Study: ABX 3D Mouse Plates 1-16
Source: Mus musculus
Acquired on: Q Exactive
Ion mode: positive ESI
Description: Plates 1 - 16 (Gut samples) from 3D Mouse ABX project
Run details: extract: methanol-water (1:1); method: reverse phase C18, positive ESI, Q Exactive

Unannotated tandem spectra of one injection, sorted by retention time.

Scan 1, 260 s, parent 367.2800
73.0793/0.03,223.9059/0.04,245.0474/0.05,245.2781/0.05,367.2827/1.00

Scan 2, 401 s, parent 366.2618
95.0851/0.07,123.0439/0.11,138.0555/0.11,148.8652/0.06,203.1599/0.06,273.1799/0.07,
315.8466/0.07,360.1060/0.06,366.2607/1.00

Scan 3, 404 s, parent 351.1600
123.0441/1.00,146.9743/0.04,255.0685/0.05,333.2793/0.06,351.1613/0.64

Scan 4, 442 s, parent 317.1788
56.9654/0.08,76.9515/0.01,128.9859/0.01,146.9960/0.01,317.1788/1.00

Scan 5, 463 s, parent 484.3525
115.0375/0.02,321.2768/0.44,322.2788/0.03,484.3529/1.00

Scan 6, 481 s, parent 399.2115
57.0705/0.43,65.9898/0.05,118.0911/0.05,399.2122/1.00

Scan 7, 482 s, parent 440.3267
53.0173/0.02,108.1262/0.02,158.0340/0.18,305.2823/0.06,440.3271/1.00

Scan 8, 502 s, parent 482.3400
80.9474/0.04,84.0886/0.04,319.2611/0.10,439.3625/0.05,482.3341/1.00

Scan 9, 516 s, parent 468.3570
186.0651/0.13,202.8695/0.03,305.2810/0.10,371.2342/0.03,468.3587/1.00

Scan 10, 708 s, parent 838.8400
90.9767/0.39,158.9643/0.47,226.9518/1.00,294.9386/0.04,362.9269/0.21,430.9142/0.11

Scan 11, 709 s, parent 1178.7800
90.9768/0.32,158.9643/0.37,226.9519/1.00,362.9270/0.17,430.9161/0.13,498.9002/0.04

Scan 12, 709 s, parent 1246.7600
90.9768/0.26,158.9644/0.35,226.9519/1.00,262.2965/0.03,294.9420/0.03,362.9279/0.16,
430.9183/0.09,1024.7710/0.03,1197.9036/0.03

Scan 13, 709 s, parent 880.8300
64.9777/0.29,73.8869/0.04,89.9239/0.05,90.9768/0.36,158.9637/0.06,174.1958/0.05,
200.9522/1.00,211.8356/0.06,226.9524/0.16,336.9268/0.29,404.9167/0.06,746.3087/0.06,
845.6693/0.05

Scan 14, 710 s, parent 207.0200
115.9642/1.00,116.9722/0.07,133.9748/0.47,156.9908/0.05,165.9912/0.07,184.0017/0.14

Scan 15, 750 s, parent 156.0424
53.9396/0.18,72.9375/0.56,74.0968/0.18,90.9478/0.33,102.9484/0.09,113.9638/0.71,
114.9483/0.10,126.9556/0.14,130.0626/0.13,131.9744/0.49,132.9587/0.31,142.9670/0.08,
144.9662/0.12,156.0423/1.00
